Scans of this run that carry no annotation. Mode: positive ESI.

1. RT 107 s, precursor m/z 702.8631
strong (>30%): 226.9512
medium (5-30%): 90.9770 158.9639 294.9386 362.9258 430.9130

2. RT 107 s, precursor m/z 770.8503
strong (>30%): 226.9512
medium (5-30%): 90.9770 158.9639 294.9389 362.9257 430.9132

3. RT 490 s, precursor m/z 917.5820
strong (>30%): 551.2706 579.2634 607.2547 639.2729 885.5512 917.5729
medium (5-30%): 503.2446 552.2628 565.2438 621.2491

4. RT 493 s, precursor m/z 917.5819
strong (>30%): 551.2701 565.2441 579.2628 607.2548 621.2618 639.2767 885.5505 917.5748
medium (5-30%): 503.2436 552.2653

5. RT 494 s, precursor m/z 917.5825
strong (>30%): 551.2694 565.2441 579.2623 607.2546 639.2793 885.5521 917.5756
medium (5-30%): 503.2442 552.2673 621.2643

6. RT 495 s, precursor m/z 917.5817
strong (>30%): 551.2697 579.2620 607.2548 639.2777 885.5510 917.5746
medium (5-30%): 503.2437 552.2660 565.2442 621.2637

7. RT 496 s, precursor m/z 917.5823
strong (>30%): 551.2682 579.2627 607.2545 639.2776 885.5511 917.5731
medium (5-30%): 503.2442 552.2661 565.2437 621.2554

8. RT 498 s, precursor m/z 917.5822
strong (>30%): 551.2697 565.2441 579.2625 607.2547 621.2571 639.2773 885.5506 917.5746
medium (5-30%): 503.2434 552.2648

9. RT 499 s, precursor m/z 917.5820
strong (>30%): 551.2697 565.2440 579.2631 607.2546 621.2601 639.2758 885.5507 917.5740
medium (5-30%): 503.2445 552.2649

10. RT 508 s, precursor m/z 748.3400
strong (>30%): 725.3228
medium (5-30%): 268.9625 286.9746 304.9849 645.3654 707.3049 743.3304 748.3473

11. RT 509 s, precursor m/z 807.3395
strong (>30%): 191.1799 222.9930 495.2799 643.3137 645.3304 663.3423 725.2844 743.2941
medium (5-30%): 205.1955 227.9711

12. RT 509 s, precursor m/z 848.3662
strong (>30%): 643.3129 663.3397 725.2850
medium (5-30%): 188.9689 495.2777 645.3281 686.3552 743.2965 761.3089 766.3117

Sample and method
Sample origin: Iris sibirica
Acquired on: Orbitrap Fusion
Sample: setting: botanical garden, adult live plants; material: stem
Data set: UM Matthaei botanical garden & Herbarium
